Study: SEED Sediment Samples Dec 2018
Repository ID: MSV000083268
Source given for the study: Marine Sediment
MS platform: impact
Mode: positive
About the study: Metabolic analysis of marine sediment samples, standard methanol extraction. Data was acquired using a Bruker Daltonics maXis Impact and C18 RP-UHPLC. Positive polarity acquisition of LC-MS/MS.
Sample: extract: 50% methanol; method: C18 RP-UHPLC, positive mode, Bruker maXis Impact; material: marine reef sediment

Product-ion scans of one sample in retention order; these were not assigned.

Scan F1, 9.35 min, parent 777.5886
strong (>30%): 775.5553 777.5852
medium (5-30%): 200.9516 226.9531 774.5096 775.0144
weak (<5%): 158.9644 336.9244 378.9131 707.1748

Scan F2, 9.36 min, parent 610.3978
strong (>30%): 610.3973
weak (<5%): 200.9517 227.1994

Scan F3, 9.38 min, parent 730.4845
strong (>30%): 200.9508 226.9502 252.8752 320.8661 730.4842
medium (5-30%): 158.9623 216.9225 388.8528 394.8953 456.8413 610.3972 610.8994 664.4467 686.4420 727.4673 728.4886

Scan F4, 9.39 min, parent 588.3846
strong (>30%): 588.3842
weak (<5%): 227.1996

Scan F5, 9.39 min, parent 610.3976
strong (>30%): 200.9510 610.3974
medium (5-30%): 336.9241
weak (<5%): 64.9761 226.9531 227.2006 607.3962

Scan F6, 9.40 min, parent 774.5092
strong (>30%): 774.5081
medium (5-30%): 200.9525 226.9509 336.9235 625.3849 625.8886 626.3907
weak (<5%): 90.9776 158.9657 174.9505 216.9207 218.9205 227.9568 307.2665 362.9251 368.8794 504.8581 626.6639 626.8877 771.5164 772.0205

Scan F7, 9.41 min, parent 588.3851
strong (>30%): 588.3846
weak (<5%): 184.8866 190.9209 200.9534 227.2023 252.8772

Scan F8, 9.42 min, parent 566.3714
strong (>30%): 566.3714
weak (<5%): 158.9636 226.9510 227.2002

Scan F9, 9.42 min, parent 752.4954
strong (>30%): 752.4974
medium (5-30%): 216.9222 226.9526 603.3694 603.8717
weak (<5%): 90.9800 133.0852 158.9637 200.9562 217.9265 218.9146 227.9595 284.9108 307.2614 342.8614 352.9007 410.8658 412.8482 604.3660 604.8720 709.3908 750.5011

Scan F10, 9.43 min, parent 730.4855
strong (>30%): 730.4830
medium (5-30%): 581.3596 581.8615
weak (<5%): 158.9625 200.9516 216.9254 226.9508 252.8763 307.2649 320.8622 326.9034 388.8494 394.8900 456.8404 566.3704 566.8629 582.3668 582.8606 583.3611

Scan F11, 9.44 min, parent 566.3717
strong (>30%): 566.3714
weak (<5%): 158.9640 226.9521 227.1997

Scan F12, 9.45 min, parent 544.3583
strong (>30%): 544.3579
weak (<5%): 200.9512 227.2014

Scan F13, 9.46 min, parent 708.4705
strong (>30%): 708.4691
medium (5-30%): 200.9518 559.3460 559.8458 560.3530
weak (<5%): 90.9759 158.9657 174.9526 226.9526 232.9118 310.8369 310.9262 320.8617 336.9253 544.3622 544.8640 545.3583 560.8539 705.4725

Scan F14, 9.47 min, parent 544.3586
strong (>30%): 544.3579
weak (<5%): 158.9633 200.9516 227.2001

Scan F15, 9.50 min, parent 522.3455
strong (>30%): 522.3447
weak (<5%): 184.8887 252.8763

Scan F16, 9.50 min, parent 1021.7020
strong (>30%): 1021.7016

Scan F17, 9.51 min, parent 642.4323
strong (>30%): 200.9526 640.4470 642.4313
medium (5-30%): 90.9766 128.9523 158.9642 174.9495 216.9226 226.9488 252.8774 283.2625 310.8361 321.2447 493.3041 493.8075 494.3098 639.1486 639.6148

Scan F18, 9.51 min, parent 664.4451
strong (>30%): 664.4448
medium (5-30%): 90.9775 158.9623 200.9524 226.9518 252.8760 311.2942 497.3477 541.3768
weak (<5%): 174.9543 190.9191 216.9317 218.9192 320.8664 321.8628 326.9020 336.9275 388.8484 394.8857 498.3486 515.3033 629.4159 662.4390

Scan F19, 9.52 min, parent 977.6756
strong (>30%): 977.6752

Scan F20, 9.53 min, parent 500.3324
strong (>30%): 158.9637 500.3304
medium (5-30%): 90.9768 184.8895 226.9514 252.8758
weak (<5%): 226.8775 227.9502

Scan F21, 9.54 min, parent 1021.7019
strong (>30%): 226.9512 1021.6991
medium (5-30%): 90.9773 158.9633 200.9521 977.6737
weak (<5%): 216.9263 310.9273 352.9006 378.9121 410.8662 446.9005 478.8632 548.8305 556.8770 614.8354 682.8102 978.6790

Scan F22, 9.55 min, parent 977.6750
strong (>30%): 977.6763
weak (<5%): 158.9640 226.9522

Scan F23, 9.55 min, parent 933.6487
strong (>30%): 933.6491

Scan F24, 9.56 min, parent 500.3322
strong (>30%): 90.9766 158.9634 226.9520
medium (5-30%): 159.9677 182.8973 184.8893 226.8756 252.8769 500.3332
weak (<5%): 320.8607 498.3910

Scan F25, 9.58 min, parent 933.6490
strong (>30%): 933.6491

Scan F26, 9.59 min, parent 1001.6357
strong (>30%): 226.9520 933.6487 934.6544 997.7136 998.7203 999.7208
medium (5-30%): 158.9639 200.9517 216.9225 218.9209 320.8681 336.9267 362.9282 386.8576 388.8507 394.8879 422.8772 430.9163 456.8456 524.8250 592.8156 598.8668 660.7903 889.6236 890.6432 935.6615
weak (<5%): 174.9545 498.8973

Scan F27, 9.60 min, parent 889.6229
strong (>30%): 889.6236

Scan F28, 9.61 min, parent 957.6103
strong (>30%): 889.6228 890.6255
medium (5-30%): 891.6304 953.6897 954.6975
weak (<5%): 226.9520

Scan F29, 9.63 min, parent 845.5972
strong (>30%): 845.5973

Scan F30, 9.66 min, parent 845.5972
strong (>30%): 845.5974

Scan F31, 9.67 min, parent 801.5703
strong (>30%): 801.5709

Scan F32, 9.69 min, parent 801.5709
strong (>30%): 801.5712

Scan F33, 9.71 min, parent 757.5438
strong (>30%): 757.5437

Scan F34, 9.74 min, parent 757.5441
strong (>30%): 757.5443

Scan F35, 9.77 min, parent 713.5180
strong (>30%): 713.5181

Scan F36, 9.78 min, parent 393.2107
strong (>30%): 393.2089
medium (5-30%): 90.9764
weak (<5%): 158.9634

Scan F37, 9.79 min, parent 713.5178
strong (>30%): 713.5180

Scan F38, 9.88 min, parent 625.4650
strong (>30%): 625.4651
medium (5-30%): 622.0283
weak (<5%): 158.9633 216.9250 226.9503 425.2869 540.0045 558.0185 623.0313

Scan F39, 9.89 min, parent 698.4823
strong (>30%): 226.9512 698.4869
medium (5-30%): 90.9773 158.9634 200.9507 218.9173 294.9387 362.9239

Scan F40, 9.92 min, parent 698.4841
strong (>30%): 226.9516 698.4876
medium (5-30%): 90.9778 158.9630 200.9529 216.9196 218.9193 294.9391 362.9283
weak (<5%): 294.8583 354.8916 430.9206

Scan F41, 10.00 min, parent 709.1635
strong (>30%): 200.9511 226.9513 709.1662
medium (5-30%): 90.9765 132.9855 158.9627 174.9535 216.9233 227.9531 232.9173 242.9401 252.8746 310.9278 336.9289 368.8926 378.9156 404.9164 446.9136 504.8550 707.1660 707.4521

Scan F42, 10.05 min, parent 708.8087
strong (>30%): 200.9528 226.9509
medium (5-30%): 90.9756 158.9635 174.9533 216.9241 232.9109 310.9277 320.8623 336.9219 404.9229 689.7681 707.1741
weak (<5%): 252.8685

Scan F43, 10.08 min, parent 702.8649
strong (>30%): 158.9640 226.9512
medium (5-30%): 90.9774 200.9512 294.9384 362.9274 430.9119
weak (<5%): 216.9190

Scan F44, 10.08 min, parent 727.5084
strong (>30%): 226.9506 727.5080
medium (5-30%): 90.9757 158.9650 200.9528 216.9225 218.9207 252.8781 320.8642 321.8676 352.8990 388.8507 456.8376 685.4421 686.4474 704.7737
weak (<5%): 227.9566 352.8296

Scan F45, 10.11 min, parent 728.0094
strong (>30%): 226.9509 728.0082
medium (5-30%): 90.9773 158.9643 200.9532 216.9238 218.9191 252.8752 320.8641 362.9337 378.9143 388.8474 685.4307 686.4446 725.4835 726.5056

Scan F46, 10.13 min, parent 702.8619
strong (>30%): 226.9515
medium (5-30%): 158.9636 200.9516 216.9215 294.9398 362.9289 430.9174
weak (<5%): 90.9753

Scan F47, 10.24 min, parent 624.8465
strong (>30%): 622.0284
medium (5-30%): 158.9637 216.9222 226.9514 540.0042 623.0304

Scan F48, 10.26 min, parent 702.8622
strong (>30%): 158.9632 226.9507
medium (5-30%): 90.9763 200.9517 294.9405 362.9269 430.9131
weak (<5%): 216.9239

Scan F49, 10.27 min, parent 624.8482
strong (>30%): 622.0292
medium (5-30%): 216.9236 226.9506 540.0051 623.0326
weak (<5%): 158.9628 477.9852

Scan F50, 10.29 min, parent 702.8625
strong (>30%): 226.9520
medium (5-30%): 90.9761 158.9632 200.9523 294.9391 362.9263 430.9121

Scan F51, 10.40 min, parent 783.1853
strong (>30%): 226.9507 783.1821
medium (5-30%): 158.9644 200.9513 216.9226 310.9289 378.9110 781.1815 781.5152
weak (<5%): 90.9764 174.9535 218.9198 242.9413 320.8743 336.9310 352.9001 384.8559 388.8452 394.9025 446.8073 446.9014 647.4053
